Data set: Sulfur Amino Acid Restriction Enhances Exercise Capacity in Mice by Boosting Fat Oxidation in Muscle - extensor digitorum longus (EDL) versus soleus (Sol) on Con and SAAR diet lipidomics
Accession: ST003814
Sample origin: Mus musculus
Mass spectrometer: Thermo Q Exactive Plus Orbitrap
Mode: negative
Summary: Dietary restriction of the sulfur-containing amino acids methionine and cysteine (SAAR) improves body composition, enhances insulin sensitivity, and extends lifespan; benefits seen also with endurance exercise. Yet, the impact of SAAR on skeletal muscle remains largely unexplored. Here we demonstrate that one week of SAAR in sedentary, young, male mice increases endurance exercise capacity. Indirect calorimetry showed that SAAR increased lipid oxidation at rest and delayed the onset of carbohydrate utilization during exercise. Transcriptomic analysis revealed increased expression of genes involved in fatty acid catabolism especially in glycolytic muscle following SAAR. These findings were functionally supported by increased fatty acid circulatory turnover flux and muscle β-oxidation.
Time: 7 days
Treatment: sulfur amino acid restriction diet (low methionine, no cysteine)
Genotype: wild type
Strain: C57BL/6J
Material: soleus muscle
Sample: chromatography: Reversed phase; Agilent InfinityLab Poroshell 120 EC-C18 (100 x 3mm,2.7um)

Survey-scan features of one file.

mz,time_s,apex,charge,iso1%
397.205,606,6.4e5,1,25
965.760,606,5.4e5,1,51
779.588,606,5.2e5,1,54
831.556,606,5.0e5,1,59
439.252,606,4.4e5,1,28
862.444,606,3.3e5,1,60
577.425,606,3.1e5,1,38
537.452,606,3.1e5,-,-
497.421,606,2.9e5,1,37
707.427,606,2.7e5,1,63
462.059,606,2.1e5,-,-
997.764,606,2.1e5,1,67
829.631,606,2.0e5,1,60
595.494,606,1.6e5,-,-
354.309,606,1.5e5,-,-
803.618,606,1.5e5,-,-
577.484,606,1.4e5,-,-
795.587,606,1.3e5,-,-
941.829,608,6.6e5,1,71
479.410,608,4.9e5,1,34
495.442,608,4.2e5,1,26
789.637,608,2.2e5,1,56
481.298,608,2.2e5,1,42
239.121,608,1.6e5,-,-
543.442,608,1.6e5,-,-
301.380,609,7.8e5,-,-
700.605,609,4.5e5,-,-
367.321,609,3.8e5,1,33
525.452,609,2.8e5,1,32
831.491,609,2.6e5,1,46
860.448,609,2.6e5,1,52
253.090,609,2.0e5,-,-
558.438,609,1.5e5,-,-
845.470,609,1.3e5,-,-
610.409,610,8.2e5,1,35
291.233,610,3.4e5,1,22
282.244,610,2.7e5,-,-
319.228,610,2.6e5,-,-
425.218,610,2.5e5,-,-
521.457,610,2.4e5,1,26
785.448,610,2.1e5,1,48
505.426,610,1.8e5,-,-
807.610,610,1.5e5,-,-
988.577,610,1.3e5,1,66
499.364,612,5.0e5,1,30
242.176,612,4.3e5,-,-
405.300,612,1.9e5,-,-
848.444,612,1.3e5,-,-
641.427,613,2.0e5,-,-
421.369,614,7.0e5,1,28
896.566,614,2.3e5,1,62
441.395,614,1.3e5,-,-
854.519,616,6.1e5,1,49
355.285,616,1.9e5,-,-
311.259,617,2.2e5,-,-
459.361,619,5.4e5,1,30
505.388,619,2.5e5,1,31
486.380,619,1.9e5,-,-
369.301,619,1.5e5,-,-
475.378,619,1.4e5,-,-
323.221,620,8.3e5,1,22
335.179,620,2.1e5,-,-
293.249,620,1.9e5,-,-
713.583,620,1.5e5,-,-
386.328,621,5.5e5,1,25
757.611,623,3.7e5,1,50
760.589,623,2.9e5,1,60
733.567,623,2.5e5,1,61
556.422,623,1.9e5,-,-
493.426,624,1.0e6,1,34
956.587,624,4.9e5,1,50
655.443,624,2.7e5,1,54
397.332,624,2.5e5,1,28
467.374,624,2.1e5,-,-
846.551,624,1.5e5,-,-
409.236,626,9.7e5,1,26
497.291,626,4.9e5,1,35
439.416,626,3.1e5,1,37
368.316,626,1.8e5,-,-
283.243,627,5.8e5,1,22
836.509,627,3.3e5,1,53
488.075,627,3.3e5,-,-
975.548,627,2.9e5,1,73
555.325,627,2.8e5,1,43
490.072,627,2.4e5,-,-
337.194,627,2.3e5,-,-
963.583,627,2.0e5,1,55
581.456,627,1.9e5,-,-
776.619,627,1.6e5,1,38
655.474,627,1.4e5,-,-
349.158,629,8.3e5,1,24
461.348,629,4.9e5,1,32
979.845,629,3.8e5,1,69
341.306,629,2.2e5,-,-
631.474,629,2.1e5,-,-
205.160,629,1.8e5,-,-
435.384,629,1.6e5,-,-
696.425,629,1.5e5,-,-
442.071,629,1.3e5,-,-
872.566,629,1.3e5,1,55
255.822,630,5.7e5,-,-
257.819,630,5.3e5,-,-
433.332,630,4.0e5,1,34
583.474,630,3.7e5,1,42
559.474,630,2.7e5,-,-
219.845,630,2.6e5,-,-
259.816,630,2.4e5,-,-
605.456,630,1.8e5,1,53
339.233,630,1.4e5,-,-
839.529,630,1.4e5,1,62
732.294,631,5.4e5,1,36
482.068,631,3.2e5,1,31
355.322,631,2.1e5,-,-
295.264,633,6.1e5,1,26
709.469,633,4.0e5,1,54
473.378,633,1.5e5,-,-
242.176,634,7.3e5,1,14
467.410,634,6.0e5,1,33
767.688,634,2.2e5,1,39
381.466,634,1.8e5,-,-
929.559,634,1.8e5,-,-
303.070,634,1.5e5,-,-
743.474,634,1.4e5,1,50
683.454,634,1.4e5,-,-
365.306,634,1.3e5,-,-
427.234,636,1.0e6,1,30
861.501,636,8.7e5,1,59
651.486,636,2.0e5,-,-
506.093,636,1.5e5,-,-
638.472,636,1.4e5,-,-
508.090,636,1.4e5,-,-
697.470,636,1.3e5,-,-
669.459,637,5.4e5,1,51
581.479,637,4.7e5,1,39
551.468,637,3.8e5,1,41
770.663,637,1.9e5,-,-
415.322,637,1.8e5,-,-
444.225,637,1.8e5,-,-
471.260,637,1.6e5,-,-
391.267,637,1.4e5,-,-
421.200,637,1.3e5,-,-
341.270,638,1.2e6,1,22
755.475,638,8.9e5,1,53
791.451,638,8.9e5,1,50
220.147,638,8.0e5,1,13
818.468,638,6.0e5,1,50
303.060,638,4.7e5,-,-
670.408,638,1.8e5,-,-
920.566,638,1.7e5,1,61
649.469,638,1.5e5,-,-
864.475,638,1.3e5,-,-
614.465,640,1.4e5,-,-
790.632,641,1.2e6,1,49
751.309,641,3.5e5,1,23
665.501,641,3.4e5,1,51
766.614,641,2.0e5,-,-
949.605,641,2.0e5,1,56
887.619,641,1.7e5,1,53
794.497,641,1.3e5,-,-
523.473,643,5.4e5,1,45
553.484,643,4.1e5,1,38
507.442,643,2.8e5,1,34
341.248,643,2.3e5,-,-
586.469,643,2.1e5,-,-
304.410,643,1.9e5,-,-
383.354,643,1.9e5,-,-
502.297,643,1.7e5,-,-
643.438,643,1.7e5,-,-
477.359,643,1.6e5,-,-
549.242,643,1.6e5,-,-
469.332,643,1.4e5,-,-
507.369,643,1.3e5,-,-
699.190,644,8.6e5,1,40
519.312,644,5.7e5,1,39
753.280,644,5.3e5,1,30
994.523,644,3.7e5,1,54
532.213,644,2.4e5,-,-
439.379,644,2.4e5,-,-
737.285,644,2.3e5,-,-
710.266,644,2.0e5,-,-
511.400,644,1.7e5,-,-
411.252,644,1.6e5,-,-
524.085,644,1.5e5,-,-
607.474,645,9.7e5,1,43
361.192,645,5.6e5,1,22
467.239,645,5.6e5,1,27
441.267,645,4.7e5,1,25
984.879,645,3.4e5,-,-
955.678,645,3.2e5,1,70
587.505,645,2.6e5,1,46
416.317,645,2.6e5,-,-
633.490,645,2.5e5,1,45
483.314,645,2.4e5,-,-
978.525,645,2.3e5,1,48
999.560,645,2.0e5,-,-
687.413,645,1.6e5,-,-
543.333,645,1.6e5,-,-
655.472,645,1.5e5,-,-
391.322,645,1.4e5,-,-
709.527,645,1.3e5,-,-
728.258,645,1.3e5,-,-
399.221,647,8.8e5,1,25
711.459,647,4.4e5,1,46
388.211,647,3.9e5,1,19
481.113,647,1.3e5,-,-
656.475,647,1.3e5,-,-
415.216,648,2.5e5,-,-
389.306,648,1.9e5,-,-
848.566,649,1.0e6,1,46
464.074,649,9.4e5,1,28
732.294,649,6.3e5,-,-
637.469,649,3.0e5,-,-
626.271,649,2.8e5,-,-
365.268,649,2.5e5,-,-
488.153,649,2.2e5,-,-
671.415,649,1.8e5,-,-
369.337,649,1.8e5,-,-
820.513,649,1.6e5,-,-
303.398,651,9.8e5,-,-
726.261,651,5.8e5,1,21
930.528,651,5.2e5,1,23
859.678,651,4.1e5,1,33
393.278,651,3.9e5,-,-
236.105,651,3.3e5,-,-
735.313,651,3.1e5,-,-
429.112,651,2.6e5,-,-
475.234,651,2.4e5,-,-
425.364,651,2.3e5,-,-
436.206,651,2.1e5,-,-
960.557,651,1.5e5,-,-
721.468,651,1.4e5,-,-
651.521,651,1.4e5,-,-
750.305,652,1.2e6,-,-
663.458,652,8.4e5,1,40
739.585,652,7.2e5,-,-
325.275,652,6.4e5,-,-
219.855,652,6.0e5,-,-
472.298,652,5.7e5,1,18
983.876,652,5.4e5,-,-
353.210,652,5.4e5,-,-
409.311,652,4.6e5,1,30
485.312,652,3.7e5,-,-
435.115,652,3.5e5,-,-
367.285,652,3.3e5,-,-
638.336,652,3.3e5,-,-
681.532,652,3.2e5,-,-
263.949,652,3.1e5,-,-
279.163,652,3.1e5,-,-
604.462,652,3.0e5,-,-
667.552,652,2.9e5,-,-
609.510,652,2.6e5,-,-
223.134,652,2.4e5,-,-
245.102,652,2.2e5,-,-
637.504,652,1.5e5,-,-
227.093,652,1.4e5,-,-
476.085,652,1.4e5,-,-
355.158,654,1.1e6,-,-
935.876,654,1.1e6,1,75
440.155,654,1.1e6,-,-
433.113,654,8.3e5,-,-
685.396,654,8.3e5,1,42
309.174,654,7.9e5,-,-
697.461,654,7.6e5,-,-
414.079,654,7.4e5,-,-
381.338,654,6.6e5,-,-
636.338,654,6.4e5,-,-
431.112,654,6.2e5,-,-
442.152,654,6.1e5,-,-
258.250,654,5.7e5,-,-
481.426,654,5.6e5,1,26
427.114,654,5.5e5,-,-
811.677,654,5.3e5,1,64
484.213,654,5.3e5,-,-
521.457,654,5.1e5,-,-
946.524,654,5.0e5,-,-
473.282,654,4.8e5,-,-
223.886,654,4.8e5,-,-
411.348,654,4.5e5,-,-
991.579,654,4.5e5,1,76
255.625,654,4.4e5,-,-
893.680,654,4.0e5,1,68
351.221,654,3.8e5,-,-
432.114,654,3.6e5,-,-
429.336,654,2.0e5,-,-
593.478,654,1.7e5,-,-
977.563,654,1.7e5,1,65
739.407,654,1.7e5,-,-
823.629,654,1.6e5,-,-
627.413,654,1.3e5,-,-
431.194,654,1.3e5,-,-
388.285,655,9.5e5,1,41
440.119,655,4.3e5,-,-
353.200,655,3.4e5,-,-
631.422,655,1.5e5,-,-
621.511,655,1.3e5,-,-
293.176,656,1.2e6,1,17
421.071,656,6.4e5,-,-
221.852,656,6.1e5,-,-
430.113,656,5.1e5,-,-
254.845,656,5.0e5,-,-
501.242,656,4.6e5,-,-
762.634,656,4.6e5,-,-
422.065,656,3.9e5,-,-
965.760,656,3.8e5,1,48
699.601,656,3.6e5,1,48
997.764,656,3.3e5,-,-
751.575,656,2.8e5,-,-
309.280,656,2.7e5,-,-
255.493,656,2.6e5,-,-
255.885,656,2.3e5,-,-
557.435,656,1.6e5,-,-
451.416,658,9.3e5,1,39
928.512,658,3.8e5,-,-
574.451,658,3.3e5,-,-
708.249,658,3.2e5,-,-
313.192,658,3.0e5,-,-
573.489,658,3.0e5,-,-
698.465,658,2.7e5,-,-
565.484,658,2.6e5,-,-
516.312,658,2.5e5,-,-
733.298,658,2.3e5,-,-
490.148,658,2.2e5,-,-
442.116,658,2.2e5,-,-
975.684,658,2.1e5,-,-
254.974,658,2.0e5,-,-
637.542,658,1.8e5,-,-
734.310,659,8.8e5,-,-
981.549,659,3.7e5,1,74
840.622,659,2.9e5,-,-
790.633,659,2.8e5,-,-
393.268,659,1.7e5,-,-
340.211,661,2.0e5,-,-
937.882,661,1.9e5,-,-
961.566,661,1.8e5,1,79
280.236,661,1.4e5,-,-
859.588,662,1.2e6,1,62
880.571,662,6.5e5,1,54
745.610,662,3.2e5,-,-
874.581,662,2.6e5,1,61
579.500,662,2.5e5,-,-
250.146,662,2.2e5,-,-
379.283,662,2.2e5,-,-
813.598,662,2.0e5,1,48
940.592,662,1.6e5,1,80
435.384,663,5.2e5,1,30
539.468,663,3.1e5,1,42
459.327,663,1.7e5,-,-
524.477,663,1.6e5,-,-
569.479,663,1.6e5,-,-
778.595,663,1.4e5,-,-
822.529,665,4.5e5,1,57
551.338,665,3.4e5,1,42
201.802,665,2.2e5,-,-
471.332,665,1.6e5,-,-
758.615,665,1.3e5,-,-
393.337,665,1.3e5,-,-
403.322,665,1.2e5,-,-
449.255,666,5.6e5,1,29
541.501,666,3.2e5,1,42
485.231,666,3.1e5,1,27
897.478,666,2.6e5,1,66
567.499,666,2.2e5,-,-
878.556,666,2.2e5,1,65
791.451,666,2.1e5,1,57
549.489,666,2.0e5,-,-
832.570,666,1.8e5,1,40
791.488,666,1.4e5,-,-
522.461,666,1.3e5,-,-
626.272,668,8.9e5,1,26
457.369,668,6.0e5,1,29
537.489,668,4.8e5,1,43
467.447,668,3.7e5,1,37
493.345,668,3.3e5,1,36
395.353,668,2.9e5,1,40
827.428,668,2.5e5,-,-
872.566,668,2.4e5,1,60
830.556,668,2.3e5,-,-
327.290,668,2.0e5,-,-
854.448,668,1.6e5,1,59
292.025,668,1.5e5,-,-
829.426,668,1.5e5,-,-
385.186,669,3.8e5,1,23
444.087,669,2.9e5,-,-
924.597,669,2.1e5,1,56
263.950,669,2.0e5,-,-
344.286,669,1.9e5,-,-
347.258,669,1.8e5,-,-
600.485,669,1.6e5,-,-
341.179,669,1.3e5,-,-
563.505,670,8.5e5,1,43
345.282,670,8.4e5,1,22
567.517,670,7.4e5,1,47
445.255,670,4.2e5,1,28
981.860,670,4.1e5,1,74
585.487,670,3.6e5,1,38
838.525,670,3.0e5,1,57
617.382,670,3.0e5,-,-
442.090,670,2.9e5,-,-
502.346,670,2.3e5,-,-
566.521,670,2.1e5,-,-
